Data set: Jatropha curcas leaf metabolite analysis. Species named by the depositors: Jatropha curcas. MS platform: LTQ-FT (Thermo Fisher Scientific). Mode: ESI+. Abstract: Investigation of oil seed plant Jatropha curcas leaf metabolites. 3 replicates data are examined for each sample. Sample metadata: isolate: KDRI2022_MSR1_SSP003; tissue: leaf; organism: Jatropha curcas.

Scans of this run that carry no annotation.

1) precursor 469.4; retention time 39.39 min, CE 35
357.2:100 335.3:30 135.0:10 451.1:6 301.3:6 437.2:2

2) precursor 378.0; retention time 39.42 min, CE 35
310.0:100

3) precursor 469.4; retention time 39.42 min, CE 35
357.2:100 335.4:32 135.0:10 301.3:6 451.3:6 437.2:3

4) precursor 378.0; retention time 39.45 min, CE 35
309.9:100

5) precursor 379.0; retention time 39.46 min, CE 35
311.0:100 310.0:30

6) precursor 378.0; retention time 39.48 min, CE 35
310.0:100

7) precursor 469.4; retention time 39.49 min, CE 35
357.2:100 335.2:31 135.1:8 301.3:6 451.3:5 437.2:3

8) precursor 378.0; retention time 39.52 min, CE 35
310.0:100

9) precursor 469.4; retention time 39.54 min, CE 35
357.3:100 335.3:30 135.1:9 301.2:6 451.3:6 437.3:2

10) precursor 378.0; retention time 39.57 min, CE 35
310.0:100

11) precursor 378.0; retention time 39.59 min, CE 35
310.0:100

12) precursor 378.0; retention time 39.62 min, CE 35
309.9:100

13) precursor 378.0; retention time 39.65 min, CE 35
309.9:100

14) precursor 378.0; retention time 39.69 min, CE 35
310.0:100

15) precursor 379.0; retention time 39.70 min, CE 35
311.0:100 310.0:30

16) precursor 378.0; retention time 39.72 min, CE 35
310.0:100

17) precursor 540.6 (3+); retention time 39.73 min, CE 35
736.4:100 494.2:62 483.0:46 523.3:42 327.4:41 522.2:29 479.3:27 472.2:22 481.3:19 497.9:18

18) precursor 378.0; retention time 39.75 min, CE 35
310.0:100

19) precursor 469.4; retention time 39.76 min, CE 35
357.2:100 335.3:31 451.3:12 135.0:9 301.3:6 437.4:6 333.1:2 209.1:2

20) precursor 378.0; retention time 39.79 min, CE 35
310.0:100

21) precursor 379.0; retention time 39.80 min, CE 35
311.0:100 310.0:30

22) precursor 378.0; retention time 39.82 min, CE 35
310.0:100

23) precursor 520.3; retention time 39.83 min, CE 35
184.1:100 502.4:61

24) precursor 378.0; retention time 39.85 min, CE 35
310.0:100

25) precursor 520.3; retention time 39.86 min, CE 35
184.1:100 502.3:62

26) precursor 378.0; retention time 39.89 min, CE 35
310.0:100

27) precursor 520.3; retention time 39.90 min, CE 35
184.1:100 502.4:63

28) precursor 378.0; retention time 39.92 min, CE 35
309.9:100

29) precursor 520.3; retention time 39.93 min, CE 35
184.1:100 502.3:61

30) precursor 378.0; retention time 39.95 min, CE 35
310.0:100

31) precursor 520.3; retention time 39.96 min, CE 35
184.1:100 502.3:60

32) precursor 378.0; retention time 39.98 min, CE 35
310.0:100

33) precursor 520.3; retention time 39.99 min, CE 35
184.1:100 502.4:61

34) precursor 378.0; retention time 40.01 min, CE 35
310.0:100

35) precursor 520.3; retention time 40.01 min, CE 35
184.1:100 502.3:63

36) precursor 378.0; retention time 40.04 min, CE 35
310.0:100

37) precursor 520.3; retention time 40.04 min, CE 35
184.1:100 502.3:66

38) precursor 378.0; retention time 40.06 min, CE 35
310.0:100

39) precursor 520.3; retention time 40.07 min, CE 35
184.1:100 502.4:63

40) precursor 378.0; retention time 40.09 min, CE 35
310.0:100

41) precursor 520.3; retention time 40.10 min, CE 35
184.1:100 502.4:67

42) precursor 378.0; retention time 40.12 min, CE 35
310.0:100

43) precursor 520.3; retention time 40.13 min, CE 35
184.1:100 502.3:65

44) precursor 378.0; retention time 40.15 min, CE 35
310.0:100

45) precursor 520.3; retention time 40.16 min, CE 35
184.1:100 502.3:64

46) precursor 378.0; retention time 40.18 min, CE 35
310.0:100

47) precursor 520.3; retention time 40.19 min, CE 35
184.1:100 502.4:66

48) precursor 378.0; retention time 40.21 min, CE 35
310.0:100

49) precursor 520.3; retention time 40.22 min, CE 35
184.1:100 502.4:65

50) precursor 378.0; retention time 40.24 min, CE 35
310.0:100

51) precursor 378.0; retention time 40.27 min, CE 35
310.0:100

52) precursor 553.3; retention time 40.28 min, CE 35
483.2:100 391.3:24 455.2:15 535.3:13 259.2:8 387.2:7 484.2:6 331.1:6 373.3:5 441.3:5

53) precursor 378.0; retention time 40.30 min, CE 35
309.9:100

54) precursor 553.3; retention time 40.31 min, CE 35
483.2:100 391.3:22 535.3:14 455.2:12 387.2:8 259.2:7 484.4:5 331.2:5 541.7:5 441.3:4

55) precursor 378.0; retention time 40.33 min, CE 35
310.0:100

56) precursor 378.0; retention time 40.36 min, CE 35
310.0:100

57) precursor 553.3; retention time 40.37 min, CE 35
483.3:100 391.3:23 455.3:17 535.3:14 541.9:14 387.2:8 457.1:7 468.0:6 527.7:6 533.6:6

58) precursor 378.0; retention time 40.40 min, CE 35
310.0:100

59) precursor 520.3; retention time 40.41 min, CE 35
184.1:100 502.3:69

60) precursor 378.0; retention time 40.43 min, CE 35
310.0:100

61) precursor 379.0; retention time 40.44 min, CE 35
311.0:100 310.0:31

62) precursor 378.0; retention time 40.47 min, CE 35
310.0:100

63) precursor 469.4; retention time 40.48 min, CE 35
357.3:100 451.3:54 401.0:48 335.3:28 347.1:12 411.0:12 448.7:12 396.0:10 301.3:9 422.7:8

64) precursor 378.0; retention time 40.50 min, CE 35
310.0:100

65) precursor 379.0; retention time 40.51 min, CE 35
311.0:100 310.0:30

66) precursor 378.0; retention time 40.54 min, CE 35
310.0:100

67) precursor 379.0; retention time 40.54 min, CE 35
311.0:100 310.0:31

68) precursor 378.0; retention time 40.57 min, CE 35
310.0:100

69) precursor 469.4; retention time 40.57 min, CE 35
357.3:100 451.2:37 423.1:36 401.0:31 335.4:30 333.1:24 405.1:19 448.7:15 328.2:15 441.0:12

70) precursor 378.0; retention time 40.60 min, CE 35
310.0:100

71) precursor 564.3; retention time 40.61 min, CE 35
535.2:100 349.2:66 542.3:65 269.1:58 519.7:48 351.4:36 476.9:35 555.6:35 434.2:26 414.1:26

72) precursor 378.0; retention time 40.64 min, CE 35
310.0:100

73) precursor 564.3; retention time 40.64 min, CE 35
269.2:100 349.3:94 535.0:87 543.4:70 533.4:67 496.7:62 510.5:45 255.2:42 462.5:42 554.8:40

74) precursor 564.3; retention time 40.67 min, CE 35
269.3:100 536.8:61 349.3:58 433.3:44 511.4:34 351.3:33 520.9:30 535.4:29 497.1:28 513.4:27

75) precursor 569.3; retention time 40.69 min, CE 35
483.3:100 551.3:22 471.3:14 457.3:6 407.3:3 453.2:2

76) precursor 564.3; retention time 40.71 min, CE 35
349.2:100 269.2:74 535.4:58 275.2:48 547.2:43 544.7:40 413.4:33 351.3:32 353.1:27 555.2:25

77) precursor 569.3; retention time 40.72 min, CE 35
483.2:100 551.3:23 471.2:13 457.2:5 407.3:4

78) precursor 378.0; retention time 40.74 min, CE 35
310.0:100

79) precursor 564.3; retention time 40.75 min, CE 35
535.0:100 542.9:97 269.2:79 349.3:66 351.3:57 496.8:53 545.8:36 433.0:36 431.1:33 391.1:32

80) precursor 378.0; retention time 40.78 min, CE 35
310.0:100

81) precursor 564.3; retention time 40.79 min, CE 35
534.9:100 536.8:91 269.2:65 535.6:53 554.9:44 547.3:40 546.1:38 433.5:38 351.3:38 553.8:38

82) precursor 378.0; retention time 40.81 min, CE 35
310.0:100

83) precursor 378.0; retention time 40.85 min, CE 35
310.0:100

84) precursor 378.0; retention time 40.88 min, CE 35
310.0:100

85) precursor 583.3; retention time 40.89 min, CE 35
499.3:100 421.3:54 427.3:29 441.3:24 347.3:9 469.2:9 331.2:8 483.2:7 500.3:7 259.2:6

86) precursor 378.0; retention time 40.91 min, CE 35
310.0:100

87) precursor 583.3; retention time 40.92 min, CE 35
499.3:100 421.3:59 427.2:30 441.2:26 469.2:11 347.3:10 500.3:9 331.1:9 483.3:7 551.3:7

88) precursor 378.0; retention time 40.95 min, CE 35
310.0:100

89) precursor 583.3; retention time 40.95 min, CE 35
499.3:100 421.3:64 427.3:31 441.2:27 469.2:10 483.3:9 347.3:9 500.3:8 331.2:8 403.2:6

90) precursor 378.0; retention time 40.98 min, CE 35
310.0:100

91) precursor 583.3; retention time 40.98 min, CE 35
499.3:100 421.3:65 427.3:33 441.2:29 469.3:12 347.3:12 331.2:8 500.3:7 551.2:7 403.3:7

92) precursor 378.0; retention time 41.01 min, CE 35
310.0:100

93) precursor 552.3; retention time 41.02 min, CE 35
534.2:100 390.3:94 184.0:54 542.0:48 541.3:45 489.8:34 460.4:32 456.5:31 518.3:28 519.7:23

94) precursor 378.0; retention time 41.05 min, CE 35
310.0:100

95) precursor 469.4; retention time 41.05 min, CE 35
357.2:100 451.2:99 371.3:48 400.9:45 423.4:45 333.2:40 433.4:33 355.3:26 437.2:25 422.6:25

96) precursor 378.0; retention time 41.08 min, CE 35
310.0:100

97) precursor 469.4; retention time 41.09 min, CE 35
451.3:100 400.9:73 423.0:61 357.3:43 411.4:29 433.4:27 371.3:27 335.3:25 459.9:25 413.2:19

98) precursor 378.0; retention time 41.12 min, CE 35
310.0:100

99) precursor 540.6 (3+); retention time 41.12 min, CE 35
736.3:100 327.2:47 505.9:45 523.3:39 491.4:36 529.4:19 442.9:15 525.6:13 494.6:13 588.5:12

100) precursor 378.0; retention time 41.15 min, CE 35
310.0:100

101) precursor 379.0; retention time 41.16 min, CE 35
311.0:100 310.0:31

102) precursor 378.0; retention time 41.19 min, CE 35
310.0:100

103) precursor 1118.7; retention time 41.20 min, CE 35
1100.5:100 1013.2:84 1072.5:55 1050.1:47 762.6:47 989.4:37 1086.2:30 528.3:22 784.7:21 668.2:16

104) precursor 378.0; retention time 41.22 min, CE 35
309.9:100

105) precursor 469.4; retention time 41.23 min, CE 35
451.2:100 433.3:31 423.1:22 357.3:10 415.1:8 452.2:7 397.1:7 437.4:6 333.1:6 275.2:6

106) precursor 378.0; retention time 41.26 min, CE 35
310.0:100

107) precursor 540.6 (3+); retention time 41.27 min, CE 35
736.6:100 491.4:17 482.9:9 523.4:8 510.0:7 525.7:7 505.9:6 679.9:5 532.4:4 449.4:3

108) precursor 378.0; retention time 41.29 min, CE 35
310.0:100

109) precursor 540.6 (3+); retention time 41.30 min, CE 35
736.2:100 327.3:52 522.6:50 482.8:46 525.5:37 531.5:29 392.7:27 680.4:26 523.3:23 340.5:22

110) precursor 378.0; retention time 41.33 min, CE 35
310.0:100

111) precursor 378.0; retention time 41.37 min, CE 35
310.0:100

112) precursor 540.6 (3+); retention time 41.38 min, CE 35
736.4:100 523.3:60 327.3:34 522.5:29 530.9:21 525.4:20 379.3:19 484.2:18 495.1:17 491.3:17

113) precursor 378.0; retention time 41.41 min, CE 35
310.0:100

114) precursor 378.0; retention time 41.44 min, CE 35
310.0:100

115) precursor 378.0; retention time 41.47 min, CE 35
310.0:100

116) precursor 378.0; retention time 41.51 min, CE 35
310.0:100

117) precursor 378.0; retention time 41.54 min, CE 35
310.0:100

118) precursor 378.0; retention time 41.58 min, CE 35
310.0:100
